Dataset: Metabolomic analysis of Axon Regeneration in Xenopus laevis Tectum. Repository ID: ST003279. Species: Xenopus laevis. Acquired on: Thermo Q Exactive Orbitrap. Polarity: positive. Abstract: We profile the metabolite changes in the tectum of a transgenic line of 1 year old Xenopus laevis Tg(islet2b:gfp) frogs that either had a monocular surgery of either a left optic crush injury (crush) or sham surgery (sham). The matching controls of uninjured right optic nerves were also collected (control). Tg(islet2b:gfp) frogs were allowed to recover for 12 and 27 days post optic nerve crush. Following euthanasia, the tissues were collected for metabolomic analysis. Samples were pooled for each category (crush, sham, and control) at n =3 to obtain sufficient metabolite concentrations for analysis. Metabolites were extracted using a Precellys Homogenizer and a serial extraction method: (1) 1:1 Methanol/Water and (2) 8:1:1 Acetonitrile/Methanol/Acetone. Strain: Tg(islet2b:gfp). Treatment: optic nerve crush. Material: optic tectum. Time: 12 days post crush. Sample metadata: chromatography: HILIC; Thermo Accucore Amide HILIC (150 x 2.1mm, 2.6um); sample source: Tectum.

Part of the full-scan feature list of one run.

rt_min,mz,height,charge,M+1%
4.34,238.128,1.8e5,-,-
4.34,164.091,1.4e5,-,-
4.34,83.068,8.3e4,-,-
4.36,95.024,5.3e5,-,-
4.36,195.122,3.9e5,-,-
4.36,94.065,3.4e5,-,-
4.36,233.174,1.5e5,-,-
4.37,101.071,3.5e5,-,-
4.37,87.056,1.4e5,-,-
4.37,114.091,1.1e5,-,-
4.37,807.959,9.0e4,-,-
4.39,337.145,8.8e5,1,22
4.39,129.102,7.9e5,-,-
4.39,97.076,7.3e5,-,-
4.39,279.092,6.5e5,1,18
4.39,125.107,6.2e5,-,-
4.39,86.097,5.3e5,-,-
4.39,360.361,4.6e5,1,31
4.39,256.299,4.5e5,1,18
4.39,485.357,4.2e5,1,33
4.39,130.159,3.9e5,-,-
4.39,134.117,3.9e5,-,-
4.39,168.113,3.9e5,-,-
4.39,256.174,3.7e5,-,-
4.39,298.309,3.6e5,-,-
4.39,344.227,3.4e5,-,-
4.39,308.242,3.3e5,1,19
4.39,168.126,3.3e5,-,-
4.39,139.086,3.0e5,-,-
4.39,237.030,2.7e5,-,-
4.39,388.253,2.6e5,-,-
4.39,141.102,2.6e5,-,-
4.39,139.123,2.5e5,-,-
4.39,80.050,2.5e5,-,-
4.39,251.184,2.5e5,-,-
4.39,346.309,2.5e5,-,-
4.39,196.205,2.3e5,-,-
4.39,300.325,2.3e5,-,-
4.39,432.279,2.2e5,-,-
4.39,205.079,2.1e5,-,-
4.39,296.242,1.9e5,-,-
4.39,273.166,1.9e5,-,-
4.39,318.291,1.8e5,-,-
4.39,225.071,1.8e5,-,-
4.39,114.128,1.8e5,-,-
4.39,511.326,1.7e5,-,-
4.39,246.169,1.5e5,-,-
4.39,115.087,1.5e5,-,-
4.39,212.985,1.5e5,-,-
4.39,169.133,1.5e5,-,-
4.39,193.133,1.3e5,-,-
4.39,158.117,1.2e5,-,-
4.39,564.357,1.2e5,-,-
4.39,171.112,1.1e5,-,-
4.39,169.097,1.0e5,-,-
4.39,342.211,1.0e5,-,-
4.39,153.102,9.6e4,-,-
4.39,183.162,9.6e4,-,-
4.39,524.369,9.6e4,-,-
4.39,178.122,9.3e4,-,-
4.39,384.771,9.3e4,-,-
4.39,316.211,9.2e4,-,-
4.39,138.091,9.0e4,-,-
4.39,324.150,8.6e4,-,-
4.39,221.169,8.5e4,-,-
4.39,374.340,8.3e4,-,-
4.41,241.049,9.3e5,1,13
4.41,196.003,7.1e5,-,-
4.41,304.299,6.1e5,1,24
4.41,521.333,5.6e5,1,25
4.41,300.201,3.9e5,-,-
4.41,131.081,3.8e5,-,-
4.41,222.054,3.2e5,-,-
4.41,352.181,2.6e5,-,-
4.41,182.190,2.4e5,-,-
4.41,476.305,2.2e5,1,47
4.41,268.211,2.0e5,-,-
4.41,278.066,1.8e5,-,-
4.41,199.001,1.8e5,-,-
4.41,200.022,1.7e5,-,-
4.41,182.128,1.6e5,-,-
4.41,130.122,1.6e5,-,-
4.41,532.382,1.4e5,-,-
4.41,441.331,1.3e5,-,-
4.41,520.330,1.3e5,-,-
4.41,170.123,1.3e5,-,-
4.41,244.092,1.3e5,-,-
4.41,256.024,1.2e5,-,-
4.41,127.123,1.2e5,-,-
4.41,278.232,1.1e5,-,-
4.41,109.076,1.1e5,-,-
4.41,248.221,1.0e5,-,-
4.41,206.077,9.6e4,-,-
4.41,446.258,9.5e4,-,-
4.41,144.138,9.3e4,-,-
4.41,852.487,9.2e4,-,-
4.41,314.180,9.2e4,-,-
4.41,412.208,9.1e4,-,-
4.41,99.092,8.6e4,-,-
4.41,348.325,8.6e4,-,-
4.41,127.086,8.4e4,-,-
4.43,79.990,6.4e5,-,-
4.43,212.149,6.1e5,-,-
4.43,250.200,4.6e5,-,-
4.43,181.028,3.6e5,-,-
4.43,240.180,3.1e5,-,-
4.43,157.097,2.8e5,-,-
4.43,168.123,2.5e5,-,-
4.43,160.096,2.4e5,-,-
4.43,160.133,1.5e5,-,-
4.43,149.082,1.3e5,-,-
4.43,302.195,1.2e5,-,-
4.43,165.050,1.2e5,-,-
4.43,151.096,1.1e5,-,-
4.43,196.144,1.1e5,-,-
4.43,124.087,9.6e4,-,-
4.43,116.071,9.3e4,-,-
4.43,227.033,8.8e4,-,-
4.43,150.112,8.6e4,-,-
4.44,84.058,6.2e5,-,-
4.44,208.117,5.5e5,-,-
4.44,178.107,2.9e5,-,-
4.44,134.081,2.5e5,-,-
4.44,298.185,1.5e5,-,-
4.44,190.107,1.0e5,-,-
4.44,94.053,1.0e5,-,-
4.44,260.043,9.9e4,-,-
4.44,282.154,9.0e4,-,-
4.44,239.148,8.9e4,-,-
4.44,75.094,8.9e4,-,-
4.44,192.122,8.8e4,-,-
4.44,270.314,8.5e4,-,-
4.44,140.094,8.4e4,-,-
4.46,143.081,1.4e5,-,-
4.46,176.091,1.2e5,-,-
4.46,133.076,1.1e5,-,-
4.46,148.096,1.0e5,-,-
4.46,156.138,1.0e5,-,-
4.48,90.092,7.2e5,-,-
4.48,122.096,3.0e5,-,-
4.48,120.055,2.6e5,-,-
4.48,136.112,2.2e5,-,-
4.48,124.097,2.0e5,-,-
4.48,206.102,1.8e5,-,-
4.48,82.066,1.1e5,-,-
4.48,139.069,1.0e5,-,-
4.48,98.097,1.0e5,-,-
4.48,107.060,8.3e4,-,-
4.50,96.058,8.3e4,-,-
4.51,124.075,2.8e5,-,-
4.51,85.076,1.5e5,-,-
4.51,402.232,1.3e5,-,-
4.51,490.284,1.1e5,-,-
4.51,358.206,1.1e5,-,-
4.51,319.135,8.4e4,-,-
4.53,79.990,6.8e5,-,-
4.53,74.098,1.3e5,-,-
4.57,77.071,1.7e5,-,-
4.57,124.112,1.3e5,-,-
4.58,104.105,1.1e6,-,-
4.58,83.069,1.1e5,-,-
4.60,323.224,7.9e5,-,-
4.60,360.361,4.6e5,-,-
4.60,885.547,4.2e5,-,-
4.60,526.291,3.1e5,-,-
4.60,120.081,3.1e5,-,-
4.60,732.459,2.9e5,-,-
4.60,388.253,2.4e5,-,-
4.60,842.524,2.4e5,-,-
4.60,432.279,1.8e5,-,-
4.60,476.305,1.5e5,-,-
4.60,346.309,1.4e5,-,-
4.60,786.447,9.6e4,-,-
4.60,741.920,9.1e4,2,88
4.60,578.336,8.8e4,-,-
4.62,797.997,4.5e5,-,-
4.62,336.273,1.1e5,-,-
4.62,328.232,9.0e4,-,-
4.65,104.095,3.4e5,-,-
4.65,207.112,2.6e5,-,-
4.65,208.209,1.3e5,-,-
4.65,87.705,9.1e4,-,-
4.67,76.076,9.4e4,-,-
4.71,148.113,4.2e5,-,-
4.71,103.058,1.7e5,-,-
4.71,763.934,1.2e5,-,-
4.71,808.461,9.9e4,-,-
4.71,103.514,9.0e4,-,-
4.71,104.705,8.7e4,-,-
4.72,87.707,9.6e4,-,-
4.74,207.206,1.1e6,-,-
4.74,253.211,3.2e5,-,-
4.74,305.156,1.1e5,-,-
4.74,108.068,1.0e5,-,-
4.76,148.133,3.6e5,-,-
4.76,120.102,2.3e5,-,-
4.76,789.353,1.3e5,-,-
4.76,313.197,9.6e4,-,-
4.76,974.099,8.5e4,-,-
4.76,87.705,8.3e4,-,-
